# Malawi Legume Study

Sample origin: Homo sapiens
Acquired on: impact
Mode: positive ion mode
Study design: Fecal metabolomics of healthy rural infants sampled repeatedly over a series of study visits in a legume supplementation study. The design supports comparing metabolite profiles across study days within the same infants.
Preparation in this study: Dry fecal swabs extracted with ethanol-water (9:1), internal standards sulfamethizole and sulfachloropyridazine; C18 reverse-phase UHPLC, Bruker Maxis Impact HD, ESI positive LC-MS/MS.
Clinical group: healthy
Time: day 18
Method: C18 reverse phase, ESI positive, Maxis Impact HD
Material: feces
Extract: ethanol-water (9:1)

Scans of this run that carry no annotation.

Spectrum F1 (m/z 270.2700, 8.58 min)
82.945 (35), 124.091 (35), 148.091 (71), 149.082 (59), 169.100 (47), 185.033 (35), 189.117 (43), 230.141 (100)

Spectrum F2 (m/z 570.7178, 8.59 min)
80.948 (10), 81.033 (7), 82.947 (7), 110.105 (5), 117.092 (15), 129.090 (6), 133.087 (6), 169.097 (5), 175.136 (5), 186.124 (8), 198.974 (6), 215.144 (14), 216.896 (7), 226.961 (10), 265.169 (6), 273.169 (8), 294.090 (6), 300.295 (6), 302.214 (8), 325.218 (6), 337.101 (6), 400.025 (5), 428.945 (7), 442.311 (5), 526.842 (5), 568.393 (9), 568.553 (8), 570.716 (100)

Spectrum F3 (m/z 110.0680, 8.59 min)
96.997 (8), 99.029 (10), 106.015 (29), 110.071 (100)

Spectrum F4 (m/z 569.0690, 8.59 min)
184.967 (34), 194.090 (34), 203.054 (38), 220.114 (45), 226.952 (100), 244.170 (42), 261.141 (37), 267.131 (37), 273.696 (77), 274.033 (41), 282.239 (40), 284.819 (53), 302.198 (37), 310.310 (71), 313.269 (37), 343.233 (51), 371.229 (49), 384.928 (45), 397.121 (33), 430.918 (40), 441.289 (41), 458.815 (44), 465.342 (38), 525.357 (40), 535.365 (42), 554.053 (51), 566.700 (38), 567.346 (51)

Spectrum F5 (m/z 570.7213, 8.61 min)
81.028 (12), 87.041 (7), 117.092 (30), 175.136 (14), 182.059 (11), 186.126 (15), 210.149 (7), 215.148 (17), 229.118 (7), 229.822 (9), 233.172 (5), 244.159 (6), 264.264 (6), 269.014 (8), 273.182 (6), 286.848 (8), 292.230 (6), 311.216 (9), 317.884 (11), 400.011 (6), 425.381 (6), 447.293 (6), 467.304 (8), 501.245 (9), 563.351 (5), 568.362 (10), 570.718 (100)

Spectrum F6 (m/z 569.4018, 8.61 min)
81.031 (85), 101.059 (45), 115.068 (40), 117.095 (100), 157.089 (47), 184.895 (42), 186.124 (83), 192.918 (43), 195.954 (42), 197.041 (45), 215.150 (42), 271.139 (40), 295.889 (45), 300.299 (63), 326.245 (42), 362.947 (53), 402.169 (57), 404.907 (52), 429.291 (50), 433.003 (40), 503.328 (40), 505.989 (50), 532.376 (47), 566.594 (57), 567.360 (53)

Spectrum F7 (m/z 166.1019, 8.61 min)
111.920 (4), 124.087 (87), 125.075 (7), 148.087 (14), 166.098 (100)

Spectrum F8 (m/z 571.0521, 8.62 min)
99.083 (6), 117.087 (4), 175.133 (11), 176.138 (4), 186.123 (25), 215.148 (15), 216.155 (5), 247.826 (6), 248.032 (5), 273.198 (5), 284.818 (5), 300.007 (4), 301.893 (4), 305.859 (4), 313.184 (4), 346.783 (4), 433.254 (6), 467.813 (4), 487.096 (3), 488.327 (4), 515.443 (4), 516.266 (4), 545.367 (4), 566.135 (4), 567.405 (5), 571.050 (100)

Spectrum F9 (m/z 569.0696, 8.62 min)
81.030 (47), 99.079 (49), 117.086 (61), 175.135 (43), 184.893 (55), 186.127 (75), 215.148 (100), 226.953 (85), 263.124 (31), 273.186 (93), 282.280 (69), 283.292 (31), 284.815 (48), 300.292 (36), 302.800 (31), 328.942 (37), 336.923 (37), 351.214 (33), 359.748 (31), 362.938 (37), 363.425 (40), 370.243 (33), 380.728 (34), 432.850 (36), 467.806 (36), 545.360 (36), 550.420 (34)

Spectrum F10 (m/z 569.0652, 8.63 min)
81.037 (29), 99.078 (26), 117.091 (79), 157.108 (28), 158.946 (26), 175.135 (34), 186.121 (58), 215.143 (100), 226.946 (32), 228.818 (27), 233.191 (26), 244.165 (44), 247.828 (49), 282.277 (53), 284.291 (31), 291.218 (27), 302.208 (47), 388.244 (27), 401.310 (33), 420.134 (35), 430.932 (46), 454.931 (30), 525.899 (48), 554.394 (33), 566.427 (35), 566.573 (26), 567.370 (29)

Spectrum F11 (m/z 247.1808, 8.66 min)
80.946 (5), 107.967 (13), 124.087 (100), 125.070 (5), 125.090 (7), 126.096 (4), 137.046 (6), 145.934 (6), 165.119 (6), 185.895 (4), 189.115 (8), 206.146 (5)

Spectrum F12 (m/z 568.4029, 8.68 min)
81.029 (45), 117.090 (31), 118.093 (23), 152.010 (33), 157.102 (28), 175.134 (60), 184.888 (25), 186.128 (44), 215.134 (36), 226.950 (28), 229.147 (30), 237.107 (29), 244.169 (44), 247.829 (48), 267.178 (44), 273.197 (48), 282.276 (100), 308.141 (23), 310.315 (45), 311.320 (25), 313.196 (41), 327.340 (23), 352.803 (35), 362.928 (59), 462.792 (27), 565.419 (36), 565.571 (83), 566.562 (34)

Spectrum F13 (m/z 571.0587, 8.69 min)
81.029 (17), 99.082 (4), 117.089 (9), 175.133 (8), 184.890 (9), 186.126 (13), 205.119 (5), 215.146 (4), 216.988 (4), 255.154 (4), 273.169 (4), 276.988 (4), 284.826 (6), 291.214 (4), 305.868 (9), 309.138 (4), 310.839 (4), 335.716 (4), 475.396 (4), 480.762 (4), 494.820 (4), 525.359 (4), 536.455 (5), 546.481 (4), 568.043 (5), 569.318 (6), 571.053 (100)

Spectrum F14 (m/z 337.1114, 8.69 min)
94.039 (32), 108.089 (56), 169.033 (100), 177.116 (44), 209.179 (46), 275.004 (29), 277.148 (27), 335.179 (36), 335.224 (31)

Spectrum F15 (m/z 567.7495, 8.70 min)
81.041 (31), 99.080 (59), 117.089 (26), 141.878 (26), 158.966 (27), 175.134 (37), 204.153 (25), 226.952 (25), 235.153 (31), 255.121 (27), 283.123 (33), 283.280 (50), 286.858 (32), 299.305 (42), 310.312 (32), 311.319 (52), 328.342 (26), 332.218 (25), 337.126 (28), 344.798 (38), 350.819 (26), 352.802 (60), 429.233 (26), 429.284 (25), 438.784 (25), 501.038 (31), 546.363 (29), 565.562 (100)

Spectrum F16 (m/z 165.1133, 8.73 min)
83.060 (6), 84.044 (12), 107.059 (9), 122.069 (7), 123.098 (6), 124.088 (100), 125.082 (7), 147.089 (9), 148.084 (19), 165.111 (52)

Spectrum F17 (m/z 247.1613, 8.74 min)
82.943 (6), 83.060 (14), 107.970 (4), 110.962 (7), 118.940 (5), 124.049 (5), 124.087 (100), 125.071 (5), 125.090 (9), 148.087 (24), 149.130 (5), 162.904 (6), 163.094 (4), 177.080 (6), 189.117 (5), 206.144 (8), 219.099 (4)

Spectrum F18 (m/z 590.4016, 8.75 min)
147.015 (12), 184.891 (29), 189.986 (10), 195.980 (12), 206.916 (10), 215.147 (33), 216.930 (11), 219.141 (10), 239.136 (11), 244.168 (11), 273.913 (9), 303.956 (9), 310.306 (14), 320.863 (17), 325.223 (19), 327.347 (9), 342.224 (10), 437.295 (12), 448.355 (9), 473.197 (11), 516.433 (10), 529.409 (10), 579.657 (12), 587.550 (99), 588.380 (33), 588.552 (66), 588.892 (13), 590.404 (100)

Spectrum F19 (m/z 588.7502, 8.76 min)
117.093 (82), 157.109 (100), 186.127 (62), 215.147 (80), 226.099 (89), 233.179 (73), 250.876 (78), 259.156 (87), 273.191 (96), 279.196 (93), 305.245 (69), 325.880 (71), 362.929 (89), 438.767 (62), 493.690 (78), 494.898 (80), 496.833 (93), 536.639 (62), 562.791 (78), 585.451 (60), 585.918 (71)

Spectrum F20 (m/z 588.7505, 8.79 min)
81.030 (94), 117.091 (98), 132.988 (33), 175.130 (43), 186.125 (100), 222.972 (28), 226.950 (30), 233.764 (33), 244.170 (64), 247.816 (52), 273.195 (44), 365.245 (31), 371.236 (36), 389.257 (57), 457.795 (27), 487.332 (34), 493.139 (27), 581.891 (29), 585.477 (40), 586.477 (36), 588.745 (36)

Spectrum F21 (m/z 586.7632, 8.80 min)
81.030 (24), 117.090 (100), 135.075 (24), 184.890 (36), 186.124 (63), 228.808 (25), 233.180 (31), 248.165 (33), 273.188 (76), 291.222 (30), 293.212 (25), 302.207 (34), 313.199 (43), 314.157 (27), 342.225 (36), 364.245 (25), 380.255 (27), 380.743 (42), 381.271 (24), 429.292 (28), 437.785 (23), 494.210 (25), 502.027 (27), 545.365 (30), 583.073 (24)

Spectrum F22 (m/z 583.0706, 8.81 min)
81.030 (87), 99.076 (34), 101.068 (34), 117.092 (41), 175.129 (81), 176.137 (36), 184.884 (54), 186.124 (100), 192.019 (32), 226.942 (80), 235.123 (42), 235.957 (49), 247.835 (38), 248.822 (42), 253.142 (39), 255.155 (89), 256.169 (34), 273.189 (64), 298.120 (35), 310.870 (49), 314.127 (34), 359.981 (43), 380.675 (34), 446.147 (34), 446.713 (43), 502.267 (36), 564.583 (36), 581.284 (87)

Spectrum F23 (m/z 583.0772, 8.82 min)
99.087 (23), 101.092 (27), 117.091 (100), 125.060 (23), 137.117 (26), 138.108 (33), 147.119 (23), 157.103 (23), 175.135 (46), 184.888 (52), 186.123 (35), 233.171 (27), 243.937 (34), 244.168 (22), 263.244 (21), 267.176 (27), 270.707 (23), 291.212 (23), 302.713 (25), 321.199 (24), 331.949 (34), 351.228 (29), 415.182 (22), 451.871 (25), 454.789 (21), 494.901 (28), 530.886 (23), 581.275 (26)

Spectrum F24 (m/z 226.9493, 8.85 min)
90.976 (100), 117.977 (5), 158.963 (51), 159.969 (10), 160.908 (5), 169.028 (8), 179.977 (8), 182.110 (6), 204.991 (6)

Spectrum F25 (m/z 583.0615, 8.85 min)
81.031 (100), 87.041 (39), 90.974 (26), 115.069 (25), 117.091 (53), 143.111 (20), 157.101 (22), 169.031 (20), 184.884 (20), 186.128 (32), 187.125 (20), 200.126 (60), 211.048 (22), 244.161 (45), 249.079 (23), 273.191 (48), 279.127 (25), 295.154 (22), 321.924 (24), 337.106 (21), 337.231 (27), 351.230 (22), 380.245 (24), 408.265 (26), 429.296 (27), 448.292 (20), 559.871 (24), 581.304 (23)

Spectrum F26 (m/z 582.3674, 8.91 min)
87.043 (52), 101.097 (38), 107.967 (88), 123.039 (41), 137.062 (45), 159.136 (43), 215.144 (40), 223.811 (57), 242.848 (40), 255.152 (40), 258.165 (38), 264.184 (40), 268.311 (43), 282.284 (66), 299.944 (43), 304.057 (40), 311.831 (40), 331.954 (40), 345.005 (48), 346.784 (43), 354.234 (50), 363.179 (45), 445.258 (45), 515.163 (40), 528.134 (57), 579.375 (48), 579.702 (55), 580.392 (100)

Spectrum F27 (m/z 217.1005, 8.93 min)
80.946 (17), 90.979 (7), 132.079 (4), 148.081 (7), 160.091 (8), 174.044 (6), 174.101 (5), 176.954 (5), 183.060 (7), 217.104 (100)

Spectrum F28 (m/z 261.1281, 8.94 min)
90.976 (100), 126.025 (39), 148.015 (27), 173.996 (54), 192.130 (26), 202.101 (34), 220.126 (24), 245.151 (29)

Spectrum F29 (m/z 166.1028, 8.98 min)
84.045 (4), 107.057 (4), 124.086 (100), 125.072 (13), 148.088 (9), 150.063 (4)

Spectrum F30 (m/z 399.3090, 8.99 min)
80.947 (4), 88.047 (6), 90.975 (7), 158.968 (4), 160.975 (6), 163.073 (5), 184.854 (4), 184.883 (6), 185.889 (4), 188.892 (5), 190.898 (6), 226.920 (4), 233.025 (11), 259.088 (6), 259.129 (6), 284.792 (4), 304.252 (5), 319.045 (4), 333.013 (4), 337.106 (9), 339.256 (4), 352.806 (6), 355.928 (5), 358.159 (5), 382.116 (5), 397.096 (5), 397.252 (4), 399.309 (100)

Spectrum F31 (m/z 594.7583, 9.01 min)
81.032 (14), 87.020 (10), 108.085 (10), 117.088 (9), 159.116 (11), 175.111 (10), 175.131 (13), 186.119 (18), 215.149 (24), 226.948 (14), 236.237 (48), 264.258 (35), 307.193 (10), 310.309 (25), 311.215 (11), 312.330 (15), 326.898 (10), 329.198 (12), 368.943 (12), 436.933 (15), 504.931 (19), 505.914 (12), 554.917 (10), 576.522 (13), 576.571 (100), 577.578 (48), 578.575 (12), 592.447 (11)

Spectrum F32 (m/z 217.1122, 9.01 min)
80.948 (51), 82.947 (56), 90.977 (100), 134.073 (40), 149.007 (40), 156.082 (49), 174.096 (60), 192.000 (51)

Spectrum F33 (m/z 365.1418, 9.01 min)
80.948 (16), 89.059 (7), 90.976 (28), 123.079 (6), 134.984 (6), 147.018 (11), 148.005 (7), 158.938 (9), 158.964 (17), 160.119 (11), 163.079 (6), 170.028 (8), 184.886 (25), 198.067 (7), 226.950 (19), 227.960 (7), 237.095 (8), 252.885 (7), 254.157 (11), 256.131 (7), 281.141 (9), 284.790 (9), 299.108 (7), 307.249 (6), 308.101 (9), 349.299 (5), 365.138 (100)

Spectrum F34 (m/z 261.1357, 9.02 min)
90.979 (50), 120.084 (74), 126.025 (31), 162.092 (37), 200.100 (30), 202.133 (63), 203.155 (31), 205.184 (43), 206.119 (30), 219.062 (35), 219.098 (41), 221.087 (31), 223.056 (100), 242.121 (31), 245.066 (37), 259.294 (37)

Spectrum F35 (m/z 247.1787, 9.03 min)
80.949 (5), 124.086 (100), 125.088 (10), 165.113 (5), 206.142 (14)

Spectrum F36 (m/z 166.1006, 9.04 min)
81.040 (2), 84.044 (3), 107.059 (3), 124.086 (46), 125.071 (6), 125.087 (4), 148.087 (4), 149.084 (3), 166.098 (100)

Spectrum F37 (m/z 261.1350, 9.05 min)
90.975 (23), 149.071 (6), 158.959 (8), 162.882 (6), 178.096 (6), 191.117 (5), 206.992 (9), 242.019 (5), 244.057 (5), 259.154 (8), 261.132 (100)

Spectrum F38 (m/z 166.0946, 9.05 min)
124.087 (63), 125.073 (5), 148.090 (4), 166.098 (100)

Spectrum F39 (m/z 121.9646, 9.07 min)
97.946 (9), 121.967 (100)

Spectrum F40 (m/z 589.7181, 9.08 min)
195.972 (4), 200.123 (7), 229.154 (5), 258.165 (5), 587.549 (100), 589.719 (11)

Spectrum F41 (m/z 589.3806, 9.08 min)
87.042 (5), 587.550 (100)

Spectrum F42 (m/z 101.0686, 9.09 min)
83.084 (18), 84.044 (2), 101.070 (100)

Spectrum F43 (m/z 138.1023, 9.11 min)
121.081 (7), 138.101 (100)

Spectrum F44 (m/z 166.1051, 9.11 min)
84.043 (6), 107.058 (5), 124.087 (100), 125.075 (14), 148.087 (14)

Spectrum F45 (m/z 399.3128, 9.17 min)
90.973 (5), 96.922 (7), 123.083 (6), 126.102 (7), 138.066 (6), 148.002 (7), 151.120 (5), 155.069 (9), 169.090 (5), 185.896 (6), 187.091 (5), 190.904 (7), 191.900 (5), 207.048 (7), 226.941 (9), 230.119 (5), 244.843 (6), 257.118 (5), 259.048 (5), 262.097 (6), 271.135 (6), 303.815 (5), 311.283 (5), 361.001 (5), 379.326 (9), 397.196 (10), 397.307 (7), 399.309 (100)

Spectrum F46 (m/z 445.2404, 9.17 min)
90.977 (12), 121.099 (5), 123.047 (8), 169.077 (5), 179.074 (6), 184.889 (9), 185.898 (5), 231.047 (6), 253.922 (6), 259.028 (7), 262.990 (6), 272.213 (7), 309.053 (6), 316.906 (6), 321.141 (7), 323.041 (7), 331.945 (10), 341.194 (12), 349.157 (5), 378.818 (7), 399.229 (13), 399.926 (6), 401.195 (5), 443.012 (9), 443.260 (6), 443.299 (18), 443.337 (100), 445.239 (89)

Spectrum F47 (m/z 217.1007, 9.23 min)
80.947 (100), 82.942 (14), 87.977 (18), 90.977 (90), 91.054 (20), 119.060 (14), 123.074 (14), 131.091 (24), 134.069 (26), 144.026 (21), 158.959 (16), 173.986 (14), 175.093 (13), 175.114 (16), 178.105 (16)

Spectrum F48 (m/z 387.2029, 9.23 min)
80.945 (7), 107.964 (8), 121.082 (4), 137.058 (4), 151.090 (6), 168.073 (6), 169.036 (4), 184.889 (9), 191.013 (12), 216.926 (5), 222.139 (4), 224.132 (6), 233.983 (7), 239.083 (6), 252.881 (4), 252.963 (7), 255.118 (12), 258.996 (5), 311.154 (5), 327.195 (4), 339.360 (7), 341.197 (4), 345.247 (5), 371.186 (5), 385.206 (7), 385.258 (37), 385.295 (8), 387.202 (100)

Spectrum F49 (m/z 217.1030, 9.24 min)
80.948 (21), 90.976 (22), 116.063 (6), 134.068 (5), 150.938 (4), 175.092 (3), 175.123 (6), 176.100 (4), 183.095 (3), 217.106 (100)

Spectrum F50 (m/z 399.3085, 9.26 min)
80.945 (5), 90.976 (8), 108.986 (6), 145.101 (7), 158.962 (6), 160.961 (6), 184.888 (19), 186.105 (5), 190.908 (6), 191.023 (5), 191.905 (7), 198.996 (6), 201.034 (5), 202.900 (9), 213.997 (6), 226.955 (14), 230.023 (6), 239.103 (7), 263.957 (6), 284.793 (6), 325.159 (5), 331.187 (5), 352.898 (7), 360.140 (7), 373.187 (5), 397.188 (9), 397.413 (6), 399.309 (100)

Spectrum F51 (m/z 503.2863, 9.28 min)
82.941 (10), 184.892 (15), 232.025 (10), 252.878 (21), 253.868 (9), 269.985 (11), 274.148 (8), 281.904 (8), 293.180 (7), 300.915 (8), 324.111 (8), 332.974 (8), 337.133 (7), 354.862 (9), 359.001 (8), 370.015 (8), 378.868 (8), 389.910 (10), 397.235 (10), 415.241 (9), 438.215 (12), 457.281 (28), 458.279 (8), 458.941 (9), 501.278 (15), 501.320 (21), 501.380 (10), 503.286 (100)
